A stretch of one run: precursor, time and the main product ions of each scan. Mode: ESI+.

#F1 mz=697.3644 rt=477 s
m/z 212.045: 5 / 230.287: 5 / 311.840: 5 / 351.012: 5 / 465.738: 6 / 469.095: 8 / 484.868: 5 / 513.226: 5 / 525.157: 26 / 531.964: 5 / 561.097: 5 / 581.743: 6 / 659.288: 100 / 660.292: 19.

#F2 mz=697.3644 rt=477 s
m/z 637.325: 37 / 638.253: 30 / 659.245: 100 / 660.245: 29 / 688.425: 9.

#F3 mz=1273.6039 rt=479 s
m/z 393.087: 8 / 509.122: 3 / 525.179: 26 / 581.243: 100 / 637.304: 36 / 688.419: 3.

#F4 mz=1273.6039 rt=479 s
m/z 469.123: 4 / 525.162: 16 / 581.254: 44 / 637.327: 100.

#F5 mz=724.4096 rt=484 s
m/z 464.465: 10 / 636.421: 13 / 637.418: 100 / 638.458: 23 / 643.195: 14 / 653.233: 15 / 656.604: 12 / 664.300: 25 / 665.561: 9 / 666.590: 12 / 680.464: 12 / 688.555: 13 / 690.584: 16 / 706.359: 11.

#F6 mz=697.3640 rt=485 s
m/z 599.660: 11 / 612.323: 15 / 613.150: 8 / 615.150: 23 / 616.146: 19 / 637.269: 100 / 638.390: 65 / 639.397: 24 / 655.387: 11 / 659.391: 98 / 660.269: 29 / 662.434: 10 / 679.394: 27 / 680.524: 13.

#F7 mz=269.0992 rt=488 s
m/z 123.089: 7 / 157.097: 5 / 168.110: 3 / 199.243: 5 / 209.078: 6 / 210.228: 18 / 211.147: 4 / 213.168: 6 / 223.281: 5 / 227.287: 8 / 233.240: 22 / 234.097: 4 / 251.207: 100 / 252.247: 20.

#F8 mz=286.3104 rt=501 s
m/z 62.071: 100 / 85.102: 30 / 177.049: 3 / 268.279: 68 / 269.178: 5.

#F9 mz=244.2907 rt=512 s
m/z 105.116: 6 / 129.068: 3 / 162.098: 4 / 186.131: 6 / 198.225: 14 / 226.267: 100 / 227.273: 84 / 228.184: 5.

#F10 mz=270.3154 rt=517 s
m/z 85.116: 100 / 155.162: 6 / 158.019: 4 / 183.207: 3 / 210.207: 7 / 211.106: 4 / 217.094: 5 / 228.209: 4 / 252.208: 21 / 253.263: 7.

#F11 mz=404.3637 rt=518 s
m/z 283.263: 28 / 284.267: 68 / 285.270: 100 / 404.364: 72.

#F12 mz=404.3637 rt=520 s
m/z 283.279: 30 / 284.266: 79 / 285.270: 100.

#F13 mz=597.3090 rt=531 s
m/z 455.113: 100 / 490.457: 15 / 501.843: 8 / 507.432: 12 / 511.928: 28 / 515.119: 42 / 515.806: 13 / 528.995: 9 / 537.280: 32 / 539.116: 76 / 541.331: 8 / 553.427: 9 / 571.140: 7 / 579.225: 44.

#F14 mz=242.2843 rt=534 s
m/z 97.119: 6 / 124.029: 17 / 128.942: 14 / 141.138: 11 / 141.935: 15 / 155.138: 19 / 156.106: 6 / 161.044: 9 / 181.926: 34 / 183.003: 20 / 199.238: 6 / 200.176: 10 / 215.023: 12 / 224.155: 100.

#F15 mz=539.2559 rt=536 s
m/z 131.112: 5 / 159.067: 45 / 175.012: 15 / 231.073: 29 / 253.180: 17 / 287.180: 4 / 457.214: 4 / 481.327: 4 / 483.287: 100 / 522.301: 5.

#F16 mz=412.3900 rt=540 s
m/z 128.953: 11 / 189.016: 5 / 268.895: 3 / 295.194: 11 / 301.141: 14 / 311.294: 100 / 324.327: 13 / 394.386: 4 / 395.399: 14.

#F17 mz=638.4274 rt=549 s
m/z 165.031: 16 / 184.073: 7 / 241.063: 6 / 262.082: 6 / 297.126: 9 / 353.188: 58 / 354.191: 68 / 393.087: 6 / 525.224: 6 / 526.167: 13 / 526.230: 21 / 581.287: 13 / 582.215: 28 / 582.292: 100.

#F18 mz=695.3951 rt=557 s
m/z 353.188: 13 / 581.281: 29 / 613.419: 3 / 637.342: 100 / 695.394: 12.

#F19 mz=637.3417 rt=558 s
m/z 165.031: 12 / 241.062: 7 / 297.125: 10 / 353.188: 92 / 525.153: 3 / 525.221: 19 / 581.201: 6 / 581.283: 92 / 637.342: 100.

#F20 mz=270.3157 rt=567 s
m/z 69.098: 7 / 85.119: 100 / 127.086: 16 / 141.092: 18 / 169.197: 11 / 170.170: 18 / 200.171: 8 / 210.174: 24 / 211.158: 21 / 228.218: 15 / 234.203: 17 / 240.263: 10 / 252.227: 74 / 253.303: 62.

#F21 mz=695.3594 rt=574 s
m/z 460.307: 94 / 461.280: 27 / 502.273: 67 / 503.277: 39 / 504.363: 100 / 505.348: 57 / 597.480: 42 / 610.247: 29 / 613.253: 55 / 635.017: 35 / 637.338: 78 / 651.154: 15 / 677.402: 43 / 678.229: 25.

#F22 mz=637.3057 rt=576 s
m/z 337.037: 30 / 363.182: 6 / 393.104: 95 / 413.070: 14 / 449.151: 8 / 469.135: 21 / 525.219: 26 / 581.283: 100.

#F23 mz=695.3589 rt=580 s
m/z 365.122: 41 / 457.261: 39 / 460.489: 36 / 505.319: 63 / 555.380: 42 / 597.331: 94 / 610.504: 71 / 621.347: 53 / 627.020: 34 / 635.288: 67 / 637.432: 100 / 651.212: 36 / 672.389: 29 / 676.990: 44.

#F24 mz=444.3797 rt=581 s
m/z 172.987: 25 / 174.049: 16 / 285.230: 18 / 286.161: 13 / 297.325: 14 / 311.345: 36 / 325.310: 31 / 358.716: 27 / 359.702: 16 / 363.026: 15 / 386.201: 36 / 387.031: 12 / 426.342: 100 / 427.364: 30.

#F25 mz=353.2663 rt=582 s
m/z 218.948: 10 / 225.250: 15 / 231.254: 10 / 269.090: 9 / 281.302: 10 / 293.259: 9 / 294.193: 8 / 295.284: 24 / 307.322: 13 / 309.130: 10 / 311.216: 15 / 317.262: 33 / 320.822: 9 / 335.308: 100.

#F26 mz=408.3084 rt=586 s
m/z 94.026: 11 / 164.105: 7 / 178.121: 15 / 192.136: 8 / 206.152: 9 / 221.175: 13 / 248.162: 60 / 249.165: 48 / 250.178: 100 / 266.173: 99 / 267.176: 98 / 268.178: 34 / 390.300: 19 / 408.306: 41.

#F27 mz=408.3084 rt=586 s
m/z 220.123: 15 / 221.116: 86 / 222.185: 20 / 248.119: 11 / 249.109: 32 / 250.121: 100 / 266.099: 72 / 267.105: 6 / 294.076: 5 / 334.322: 6 / 362.270: 63 / 390.230: 4 / 406.263: 19.

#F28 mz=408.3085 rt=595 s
m/z 220.259: 11 / 221.238: 71 / 222.220: 12 / 249.298: 22 / 250.189: 100 / 266.241: 64 / 294.251: 7 / 323.076: 9 / 326.976: 10 / 334.353: 7 / 362.279: 56 / 390.380: 16 / 391.340: 20 / 406.329: 24.

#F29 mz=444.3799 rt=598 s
m/z 175.003: 20 / 311.373: 45 / 325.289: 48 / 359.068: 34 / 362.970: 100 / 383.987: 21 / 385.246: 22 / 386.086: 37 / 386.939: 81 / 388.290: 29 / 401.180: 27 / 426.490: 48 / 427.333: 53 / 429.136: 32.

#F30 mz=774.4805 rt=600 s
m/z 479.833: 23 / 689.606: 60 / 690.490: 23 / 692.573: 40 / 693.310: 50 / 712.286: 23 / 714.096: 55 / 715.044: 27 / 716.203: 33 / 730.151: 64 / 745.864: 31 / 752.419: 25 / 756.482: 36 / 757.299: 100.

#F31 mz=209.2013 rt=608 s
m/z 149.030: 56 / 150.176: 4 / 151.116: 13 / 165.198: 4 / 167.106: 46 / 182.176: 27 / 191.166: 100.

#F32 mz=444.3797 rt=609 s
m/z 114.980: 5 / 128.953: 10 / 132.007: 15 / 132.990: 4 / 156.007: 7 / 173.033: 100 / 174.026: 8 / 174.039: 16 / 175.029: 22 / 311.294: 6 / 386.238: 8.

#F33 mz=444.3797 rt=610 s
m/z 158.082: 18 / 173.116: 100 / 174.164: 46 / 175.087: 84 / 311.385: 38 / 363.023: 32 / 384.172: 18 / 385.327: 22 / 386.230: 83 / 387.187: 84 / 400.701: 17 / 426.469: 23 / 427.276: 44 / 429.214: 18.

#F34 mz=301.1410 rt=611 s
m/z 174.070: 13 / 176.136: 15 / 188.923: 26 / 219.129: 75 / 227.154: 19 / 240.146: 30 / 241.089: 48 / 242.876: 22 / 245.099: 18 / 255.136: 73 / 258.104: 18 / 281.214: 32 / 283.343: 100 / 284.053: 58.

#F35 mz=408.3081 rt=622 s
m/z 220.165: 20 / 221.140: 69 / 222.195: 15 / 249.180: 16 / 250.247: 100 / 266.226: 55 / 294.287: 19 / 323.077: 10 / 327.020: 9 / 334.388: 9 / 348.182: 12 / 362.346: 100 / 390.279: 11 / 391.426: 9.

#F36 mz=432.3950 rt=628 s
m/z 311.295: 30 / 312.298: 100 / 313.301: 67 / 432.395: 46.

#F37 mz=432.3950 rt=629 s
m/z 311.327: 29 / 312.273: 100 / 313.217: 48.

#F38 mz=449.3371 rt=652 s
m/z 128.957: 18 / 141.138: 17 / 364.156: 22 / 365.122: 17 / 367.085: 29 / 367.993: 12 / 389.292: 22 / 391.120: 40 / 393.113: 20 / 404.982: 15 / 407.248: 13 / 413.311: 15 / 430.694: 22 / 431.364: 100.

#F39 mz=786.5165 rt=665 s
m/z 481.102: 14 / 502.498: 13 / 645.410: 14 / 701.153: 32 / 702.029: 22 / 704.057: 13 / 704.909: 13 / 705.528: 100 / 726.533: 15 / 728.342: 33 / 729.270: 23 / 743.041: 18 / 745.431: 11 / 768.344: 15.

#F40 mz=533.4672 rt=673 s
m/z 144.958: 37 / 443.157: 21 / 448.253: 34 / 450.928: 23 / 474.376: 35 / 475.230: 100 / 476.234: 63 / 477.316: 24 / 491.268: 23 / 497.520: 27 / 502.464: 26 / 515.482: 51 / 516.475: 54 / 524.903: 94.

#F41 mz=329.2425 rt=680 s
m/z 147.010: 12 / 203.165: 8 / 205.093: 8 / 237.185: 8 / 244.998: 20 / 247.057: 8 / 250.941: 61 / 252.992: 100 / 255.218: 11 / 269.141: 27 / 271.016: 14 / 293.109: 8 / 311.247: 71 / 312.223: 16.

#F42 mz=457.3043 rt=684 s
m/z 132.007: 15 / 156.007: 11 / 173.033: 100 / 399.251: 9.

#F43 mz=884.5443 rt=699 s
m/z 385.357: 70 / 595.433: 51 / 621.482: 100 / 624.499: 67 / 739.465: 42 / 785.709: 45 / 799.461: 72 / 803.209: 90 / 811.495: 41 / 824.624: 85 / 840.776: 40 / 864.334: 96 / 866.575: 64 / 867.315: 100.

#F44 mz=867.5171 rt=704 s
m/z 293.213: 6 / 311.245: 10 / 385.284: 100 / 387.314: 4 / 483.326: 8 / 621.486: 3 / 695.497: 26 / 713.540: 5 / 769.588: 8 / 775.620: 6 / 831.608: 4 / 849.572: 39.

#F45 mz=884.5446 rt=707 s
m/z 287.067: 51 / 385.216: 21 / 497.231: 13 / 505.426: 13 / 621.555: 100 / 739.524: 13 / 784.591: 11 / 797.570: 11 / 799.171: 28 / 825.612: 22 / 841.294: 11 / 854.202: 13 / 866.546: 46 / 867.521: 22.

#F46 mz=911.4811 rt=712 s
m/z 509.204: 100 / 527.214: 15 / 911.480: 93.

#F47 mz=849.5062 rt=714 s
m/z 269.111: 5 / 286.945: 9 / 293.248: 12 / 311.288: 14 / 385.243: 100 / 387.260: 6 / 465.295: 7 / 521.299: 7 / 621.603: 7 / 695.592: 12 / 757.515: 11 / 767.312: 6 / 775.559: 14 / 831.482: 63.

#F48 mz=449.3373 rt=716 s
m/z 142.180: 25 / 193.004: 15 / 290.153: 20 / 291.241: 19 / 364.178: 24 / 366.956: 13 / 375.272: 16 / 389.174: 53 / 391.257: 78 / 392.275: 17 / 393.374: 40 / 431.356: 100 / 432.429: 14 / 443.334: 19.

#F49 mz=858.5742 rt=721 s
m/z 503.459: 17 / 504.327: 18 / 598.455: 31 / 643.385: 100 / 673.647: 24 / 698.662: 16 / 771.710: 16 / 783.368: 25 / 799.340: 25 / 800.344: 27 / 801.336: 22 / 802.663: 23 / 833.146: 27 / 840.770: 46.

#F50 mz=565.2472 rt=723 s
m/z 215.207: 4 / 241.145: 4 / 271.140: 11 / 279.093: 6 / 335.131: 18 / 453.070: 7 / 509.151: 100.

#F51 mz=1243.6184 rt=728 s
m/z 509.253: 3 / 621.318: 66 / 622.349: 100 / 623.318: 56.

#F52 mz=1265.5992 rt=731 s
m/z 643.308: 61 / 644.291: 100 / 645.273: 62.

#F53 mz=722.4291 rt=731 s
m/z 183.983: 33 / 406.125: 19 / 471.233: 17 / 621.459: 100 / 623.516: 25 / 630.112: 22 / 640.364: 13 / 659.333: 19 / 660.403: 15 / 662.615: 20 / 665.376: 11 / 702.317: 20 / 705.056: 11 / 705.718: 60.

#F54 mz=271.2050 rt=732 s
m/z 121.056: 11 / 159.075: 43 / 215.112: 100.

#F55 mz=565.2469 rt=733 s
m/z 241.224: 4 / 271.247: 11 / 279.132: 5 / 335.197: 18 / 453.137: 7 / 509.202: 100.

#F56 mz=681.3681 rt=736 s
m/z 371.022: 8 / 500.442: 13 / 501.588: 8 / 511.769: 12 / 518.563: 9 / 538.635: 18 / 565.004: 9 / 569.567: 11 / 596.429: 8 / 621.322: 33 / 622.348: 100 / 639.090: 10 / 663.130: 23 / 664.601: 8.

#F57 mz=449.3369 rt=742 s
m/z 141.125: 29 / 291.110: 43 / 306.987: 20 / 309.216: 20 / 340.988: 21 / 365.027: 20 / 367.056: 28 / 389.170: 27 / 390.036: 22 / 391.033: 57 / 406.203: 22 / 431.367: 100 / 432.120: 30 / 433.133: 49.

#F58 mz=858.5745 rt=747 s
m/z 455.179: 12 / 479.324: 9 / 480.278: 11 / 503.187: 82 / 504.234: 100 / 505.235: 12 / 516.346: 8 / 534.519: 10 / 720.552: 58 / 771.578: 14 / 773.081: 9 / 776.493: 13 / 798.609: 9 / 840.814: 16.

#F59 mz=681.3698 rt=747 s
m/z 250.253: 11 / 262.253: 100 / 263.256: 30 / 280.263: 10.

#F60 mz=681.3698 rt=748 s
m/z 262.199: 100 / 263.256: 30 / 488.501: 8 / 500.450: 100 / 501.475: 71 / 502.471: 13 / 508.353: 4 / 518.463: 31 / 519.484: 30 / 599.032: 6 / 621.274: 6 / 622.291: 11 / 623.256: 6 / 663.555: 5.

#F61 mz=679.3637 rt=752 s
m/z 183.967: 32 / 494.572: 13 / 523.333: 19 / 538.651: 15 / 564.927: 17 / 567.515: 14 / 594.469: 22 / 597.258: 42 / 619.153: 24 / 621.368: 47 / 622.768: 14 / 650.863: 26 / 661.385: 64 / 662.518: 100.

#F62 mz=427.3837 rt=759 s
m/z 187.097: 12 / 216.126: 15 / 217.236: 16 / 218.181: 16 / 229.141: 15 / 230.187: 17 / 231.156: 16 / 232.197: 18 / 258.197: 22 / 286.199: 19 / 287.298: 13 / 370.289: 12 / 408.336: 56 / 409.344: 100.

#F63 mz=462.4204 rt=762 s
m/z 110.105: 12 / 122.091: 13 / 178.169: 16 / 218.126: 16 / 232.196: 13 / 258.294: 13 / 402.191: 15 / 403.187: 16 / 404.483: 34 / 409.472: 14 / 427.416: 77 / 444.444: 100 / 445.215: 92 / 446.163: 12.

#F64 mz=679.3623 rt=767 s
m/z 277.222: 9 / 511.422: 7 / 581.549: 8 / 594.088: 25 / 595.173: 7 / 597.117: 22 / 605.091: 7 / 620.987: 36 / 623.298: 14 / 635.985: 8 / 646.589: 13 / 661.468: 100 / 662.411: 92 / 671.404: 15.

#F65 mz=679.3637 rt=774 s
m/z 184.055: 36 / 185.125: 10 / 292.252: 10 / 477.413: 6 / 496.453: 6 / 561.241: 7 / 594.274: 11 / 597.272: 15 / 621.358: 20 / 622.567: 11 / 623.257: 7 / 660.516: 8 / 661.497: 39 / 662.501: 100.

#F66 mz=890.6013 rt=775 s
m/z 116.058: 13 / 139.837: 12 / 259.813: 15 / 346.994: 13 / 481.956: 12 / 487.221: 57 / 488.225: 17 / 505.231: 42 / 509.201: 100 / 510.209: 28 / 527.212: 36 / 528.223: 27 / 567.827: 12 / 667.166: 12.

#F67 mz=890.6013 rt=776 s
m/z 385.266: 6 / 407.420: 8 / 487.145: 41 / 488.274: 53 / 489.139: 12 / 505.297: 20 / 507.278: 13 / 509.164: 100 / 510.196: 72 / 511.214: 14 / 528.388: 6 / 718.402: 6 / 817.422: 6 / 872.664: 9.

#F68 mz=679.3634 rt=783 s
m/z 184.051: 100 / 336.694: 8 / 594.148: 10 / 597.395: 18 / 603.515: 13 / 619.032: 7 / 621.633: 21 / 622.300: 8 / 635.544: 10 / 657.829: 12 / 659.732: 7 / 661.436: 35 / 662.556: 65 / 670.887: 9.

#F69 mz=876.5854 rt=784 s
m/z 286.981: 75 / 509.299: 18 / 611.569: 14 / 658.426: 34 / 731.857: 12 / 789.613: 20 / 792.280: 12 / 795.081: 21 / 816.531: 23 / 854.869: 15 / 858.438: 26 / 859.497: 29 / 863.338: 29 / 876.582: 100.

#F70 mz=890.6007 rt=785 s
m/z 385.275: 18 / 386.766: 19 / 450.858: 22 / 487.223: 43 / 497.914: 21 / 505.229: 31 / 509.205: 100 / 510.205: 78 / 527.221: 30 / 628.306: 21 / 639.691: 19 / 728.300: 20 / 787.713: 23 / 879.571: 21.

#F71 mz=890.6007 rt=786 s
m/z 486.186: 14 / 487.199: 47 / 488.154: 27 / 505.290: 38 / 507.325: 37 / 509.221: 59 / 510.287: 100 / 511.220: 35 / 512.398: 13 / 830.433: 12 / 831.420: 14 / 832.471: 15 / 872.501: 17 / 873.491: 28.

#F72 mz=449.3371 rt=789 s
m/z 141.132: 14 / 319.292: 14 / 363.909: 18 / 364.989: 26 / 366.917: 17 / 381.014: 16 / 389.218: 15 / 390.030: 20 / 391.257: 34 / 405.080: 22 / 413.461: 14 / 421.255: 16 / 431.385: 100 / 433.204: 13.

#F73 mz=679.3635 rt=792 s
m/z 175.122: 9 / 184.138: 40 / 593.815: 9 / 597.223: 14 / 618.663: 12 / 619.368: 19 / 620.390: 11 / 621.418: 9 / 622.635: 9 / 643.762: 9 / 652.826: 9 / 660.563: 25 / 661.571: 27 / 662.554: 100.

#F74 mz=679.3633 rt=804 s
m/z 183.998: 59 / 470.848: 5 / 536.638: 5 / 574.250: 14 / 577.204: 6 / 581.654: 8 / 597.078: 6 / 609.401: 5 / 617.776: 10 / 619.786: 7 / 621.353: 19 / 661.534: 30 / 662.425: 100 / 670.741: 11.

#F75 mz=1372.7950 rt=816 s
m/z 366.196: 3 / 518.463: 4 / 536.598: 17 / 554.612: 4 / 698.687: 15 / 716.437: 7 / 819.431: 6 / 860.663: 13 / 878.741: 4 / 1151.828: 20 / 1169.809: 6 / 1354.803: 100.

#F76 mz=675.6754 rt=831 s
m/z 123.930: 3 / 178.129: 3 / 184.073: 100 / 185.077: 33 / 186.078: 13 / 195.003: 47 / 303.303: 4 / 321.313: 6 / 338.342: 13 / 481.461: 14 / 563.789: 3 / 618.270: 3.

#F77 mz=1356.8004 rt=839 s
m/z 703.230: 24 / 777.019: 20 / 891.510: 26 / 912.110: 39 / 1001.577: 21 / 1018.971: 30 / 1167.835: 22 / 1249.674: 26 / 1293.743: 20 / 1312.908: 28 / 1320.797: 39 / 1325.013: 45 / 1335.654: 28 / 1338.781: 100.

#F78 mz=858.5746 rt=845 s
m/z 596.637: 8 / 598.475: 13 / 640.386: 14 / 673.590: 100 / 693.937: 16 / 771.548: 16 / 773.393: 13 / 778.568: 8 / 787.984: 8 / 798.615: 32 / 799.708: 17 / 800.586: 14 / 822.322: 9 / 840.466: 14.

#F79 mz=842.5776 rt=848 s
m/z 456.880: 11 / 463.268: 14 / 485.199: 17 / 486.150: 14 / 487.099: 10 / 522.435: 18 / 557.859: 28 / 586.356: 45 / 652.902: 12 / 662.381: 11 / 679.869: 27 / 783.514: 41 / 784.609: 22 / 824.543: 100.

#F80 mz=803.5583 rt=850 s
m/z 203.104: 6 / 204.116: 6 / 219.165: 100 / 220.138: 80 / 221.149: 18 / 561.256: 3 / 729.331: 4 / 730.415: 10 / 785.611: 15 / 786.502: 43.

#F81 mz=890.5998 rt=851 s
m/z 120.966: 8 / 122.036: 6 / 168.027: 27 / 253.157: 6 / 266.004: 100 / 286.990: 7 / 324.132: 6 / 611.953: 7 / 625.522: 14 / 647.496: 10 / 696.082: 6 / 739.606: 7 / 745.465: 10 / 752.257: 6.

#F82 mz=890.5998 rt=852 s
m/z 265.962: 35 / 286.981: 10 / 487.235: 41 / 489.248: 49 / 509.213: 100 / 511.235: 66 / 625.586: 22 / 647.623: 27 / 672.332: 26 / 745.553: 36 / 792.597: 9 / 803.567: 12 / 808.578: 49 / 873.735: 11.

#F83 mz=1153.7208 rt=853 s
m/z 583.918: 59 / 701.231: 50 / 717.290: 100 / 845.730: 58 / 871.489: 53 / 893.717: 52 / 1009.868: 51 / 1033.584: 58 / 1068.461: 72 / 1073.508: 69 / 1092.974: 89 / 1093.603: 73 / 1095.893: 76 / 1132.276: 100.

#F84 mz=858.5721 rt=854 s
m/z 283.078: 7 / 422.116: 7 / 596.414: 17 / 598.594: 12 / 640.265: 43 / 673.641: 100 / 738.585: 12 / 773.510: 16 / 778.638: 23 / 799.652: 11 / 800.586: 9 / 822.664: 21 / 840.596: 24 / 841.632: 17.

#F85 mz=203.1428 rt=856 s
m/z 121.141: 38 / 132.889: 13 / 142.962: 88 / 145.138: 7 / 150.056: 15 / 157.131: 4 / 161.177: 100 / 161.991: 7 / 175.102: 58 / 185.037: 66.

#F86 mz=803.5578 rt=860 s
m/z 219.174: 100 / 220.178: 83 / 221.181: 20.

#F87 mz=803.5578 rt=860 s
m/z 203.054: 7 / 204.071: 5 / 219.137: 100 / 220.146: 76 / 221.202: 20 / 561.454: 3 / 729.551: 6 / 730.473: 11 / 784.568: 4 / 785.781: 17 / 786.494: 40.

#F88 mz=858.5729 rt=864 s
m/z 283.979: 4 / 285.084: 5 / 596.530: 9 / 597.582: 13 / 598.595: 15 / 673.626: 100 / 714.886: 4 / 727.596: 3 / 771.664: 4 / 773.713: 5 / 784.620: 4 / 798.390: 6 / 840.495: 8.

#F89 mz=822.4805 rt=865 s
m/z 152.008: 6 / 184.073: 100 / 257.152: 15 / 330.106: 7 / 370.175: 16 / 386.170: 35 / 548.276: 12 / 588.349: 11 / 604.335: 60 / 639.498: 26 / 701.115: 6 / 766.439: 60 / 766.963: 5 / 794.507: 11.

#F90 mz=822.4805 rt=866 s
m/z 370.270: 11 / 386.192: 22 / 588.422: 23 / 604.320: 98 / 623.593: 16 / 637.605: 15 / 639.588: 9 / 735.470: 18 / 763.551: 68 / 765.894: 10 / 766.579: 100 / 794.573: 24 / 804.609: 19 / 805.422: 8.

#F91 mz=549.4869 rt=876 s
m/z 121.016: 5 / 123.068: 5 / 135.065: 7 / 137.092: 4 / 149.085: 4 / 163.094: 3 / 211.152: 4 / 219.146: 10 / 237.161: 43 / 239.146: 24 / 265.187: 9 / 293.193: 6 / 475.438: 8 / 549.491: 100.

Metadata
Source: Homo sapiens
Instrument: LTQ Orbitrap Velos
Treatment: Zika virus infection
Strain: Huh7 cell line
Material: cultured cells (lipid extract)
Method: positive ion mode lipidomics, LC-MS/MS
Time: 48 h post infection
Title: A global lipid map defines a network essential for Zika virus replication
